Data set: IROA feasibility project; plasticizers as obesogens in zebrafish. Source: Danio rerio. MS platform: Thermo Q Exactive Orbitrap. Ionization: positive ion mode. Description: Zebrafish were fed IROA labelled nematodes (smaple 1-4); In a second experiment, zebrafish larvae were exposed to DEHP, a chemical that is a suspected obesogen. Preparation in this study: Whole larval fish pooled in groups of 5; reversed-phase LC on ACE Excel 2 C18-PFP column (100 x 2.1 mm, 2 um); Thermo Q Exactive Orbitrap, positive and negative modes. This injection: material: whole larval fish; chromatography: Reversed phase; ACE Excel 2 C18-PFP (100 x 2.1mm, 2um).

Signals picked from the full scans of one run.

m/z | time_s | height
231.989 | 40 | 2.2e5
120.003 | 40 | 1.8e5
135.977 | 40 | 1.5e5
240.029 | 40 | 1.0e5
277.077 | 40 | 7.6e4
180.894 | 40 | 7.2e4
164.921 | 40 | 5.4e4
271.951 | 40 | 5.4e4
150.014 | 40 | 2.0e5
165.987 | 40 | 1.8e5
180.903 | 40 | 1.3e5
142.938 | 40 | 1.1e5
181.961 | 40 | 8.9e4
151.951 | 40 | 8.6e4
219.082 | 40 | 8.4e4
199.084 | 40 | 6.6e4
185.990 | 40 | 6.2e4
201.964 | 40 | 6.1e4
164.008 | 40 | 3.4e5
142.948 | 40 | 3.2e5
235.057 | 40 | 2.5e5
158.922 | 40 | 2.5e5
274.931 | 40 | 1.8e5
179.982 | 40 | 1.1e5
224.057 | 40 | 1.1e5
271.059 | 40 | 1.1e5
164.929 | 40 | 8.8e4
290.905 | 40 | 6.9e4
323.074 | 40 | 6.3e4
352.908 | 40 | 6.2e4
190.002 | 40 | 5.4e4
152.057 | 40 | 5.4e4
219.027 | 40 | 5.3e4
154.058 | 41 | 3.4e5
208.083 | 41 | 2.8e5
283.018 | 41 | 1.4e5
223.074 | 41 | 1.1e5
175.471 | 41 | 8.5e4
129.014 | 41 | 7.4e4
298.992 | 41 | 6.1e4
143.051 | 41 | 5.4e4
287.032 | 41 | 4.8e4
136.940 | 41 | 4.2e4
163.063 | 41 | 2.1e5
82.052 | 41 | 1.1e5
206.081 | 41 | 9.4e4
133.544 | 41 | 8.6e4
136.482 | 41 | 8.3e4
85.059 | 41 | 7.6e4
130.098 | 41 | 6.8e4
150.535 | 41 | 6.7e4
171.016 | 41 | 6.0e4
205.454 | 41 | 5.6e4
151.052 | 41 | 5.3e4
412.874 | 41 | 5.1e4
129.576 | 41 | 4.3e4
176.116 | 41 | 3.5e5
171.025 | 41 | 3.0e5
70.012 | 41 | 2.8e5
169.097 | 41 | 2.7e5
182.533 | 41 | 1.6e5
151.087 | 41 | 1.3e5
70.065 | 41 | 1.2e5
262.140 | 41 | 1.1e5
113.053 | 41 | 1.0e5
131.064 | 41 | 9.2e4
323.032 | 41 | 8.9e4
180.029 | 41 | 7.7e4
147.476 | 41 | 6.5e4
156.995 | 41 | 5.4e4
104.075 | 41 | 5.4e4
158.092 | 41 | 5.2e4
145.097 | 41 | 5.1e4
210.932 | 41 | 5.0e4
112.087 | 41 | 4.3e4
136.931 | 41 | 3.2e5
155.043 | 41 | 2.2e5
86.065 | 41 | 2.0e5
193.929 | 41 | 2.0e5
197.988 | 41 | 1.9e5
275.934 | 41 | 1.9e5
236.927 | 41 | 1.9e5
128.006 | 41 | 1.8e5
252.918 | 41 | 1.8e5
163.977 | 41 | 1.7e5
172.952 | 41 | 1.4e5
87.055 | 41 | 1.4e5
145.487 | 41 | 1.4e5
176.962 | 41 | 1.3e5
269.976 | 41 | 1.2e5
203.129 | 41 | 1.1e5
284.078 | 41 | 1.0e5
314.904 | 41 | 8.6e4
107.493 | 41 | 7.7e4
334.898 | 41 | 7.6e4
211.940 | 41 | 7.2e4
407.919 | 41 | 7.1e4
234.907 | 41 | 7.0e4
295.904 | 41 | 6.9e4
186.101 | 41 | 6.8e4
234.956 | 41 | 6.7e4
273.048 | 41 | 6.5e4
116.498 | 41 | 6.4e4
239.935 | 41 | 6.3e4
421.010 | 41 | 6.2e4
107.047 | 41 | 5.9e4
279.047 | 41 | 5.2e4
366.079 | 41 | 5.1e4
257.123 | 41 | 5.0e4
164.957 | 41 | 4.9e4
162.019 | 41 | 4.9e4
193.081 | 41 | 2.4e5
329.942 | 41 | 1.5e5
231.064 | 41 | 1.4e5
100.988 | 41 | 1.4e5
243.025 | 41 | 1.2e5
109.029 | 41 | 1.2e5
149.487 | 41 | 1.1e5
201.053 | 41 | 1.1e5
332.884 | 41 | 9.5e4
170.011 | 41 | 8.8e4
200.947 | 41 | 8.2e4
291.906 | 41 | 6.9e4
207.005 | 41 | 6.4e4
213.978 | 41 | 6.2e4
241.974 | 41 | 5.5e4
430.860 | 41 | 5.5e4
140.482 | 41 | 5.3e4
347.952 | 41 | 4.5e4
130.509 | 41 | 4.3e4
179.990 | 41 | 4.2e4
121.012 | 42 | 3.5e5
116.011 | 42 | 2.6e5
112.006 | 42 | 1.1e5
218.984 | 42 | 1.0e5
223.998 | 42 | 9.5e4
251.035 | 42 | 8.0e4
132.520 | 42 | 7.8e4
113.107 | 42 | 6.3e4
108.011 | 42 | 5.3e4
127.021 | 42 | 4.9e4
359.921 | 42 | 4.5e4
111.012 | 42 | 4.3e4
270.929 | 42 | 4.1e4
74.023 | 42 | 2.0e5
216.062 | 42 | 1.7e5
223.963 | 42 | 1.3e5
140.011 | 42 | 1.3e5
145.061 | 42 | 9.7e4
195.003 | 42 | 8.2e4
169.986 | 42 | 5.6e4
116.995 | 42 | 5.4e4
182.936 | 42 | 5.4e4
295.078 | 42 | 4.8e4
296.903 | 42 | 4.2e4
259.058 | 42 | 1.1e5
229.906 | 42 | 7.8e4
225.015 | 42 | 5.2e4
171.005 | 42 | 1.1e5
215.069 | 42 | 8.1e4
380.976 | 42 | 5.3e4
115.039 | 42 | 4.4e4
261.037 | 43 | 2.6e5
185.032 | 43 | 1.1e5
283.000 | 43 | 8.9e4
149.940 | 43 | 6.2e4
191.040 | 43 | 5.0e4
106.086 | 43 | 2.9e5
175.143 | 43 | 2.4e5
170.092 | 43 | 2.2e5
119.082 | 43 | 1.6e5
231.028 | 43 | 1.4e5
206.124 | 43 | 8.8e4
174.953 | 43 | 8.7e4
136.049 | 43 | 8.7e4
93.065 | 43 | 4.4e4
269.018 | 43 | 2.4e5
172.957 | 43 | 1.8e5
131.930 | 43 | 1.1e5
233.026 | 43 | 6.3e4
151.047 | 43 | 6.1e4
131.047 | 43 | 5.8e4
293.145 | 43 | 5.2e4
75.031 | 43 | 5.0e4
121.062 | 43 | 4.5e4
240.019 | 43 | 4.2e4
228.071 | 43 | 4.2e4
85.028 | 43 | 2.3e5
142.048 | 43 | 1.5e5
140.995 | 43 | 9.2e4
270.118 | 43 | 4.6e4
145.050 | 43 | 3.3e5
168.006 | 43 | 1.2e5
208.982 | 43 | 8.8e4
141.032 | 43 | 8.4e4
206.055 | 43 | 7.6e4
316.995 | 43 | 7.2e4
150.037 | 43 | 5.7e4
287.028 | 43 | 4.5e4
179.514 | 43 | 4.4e4
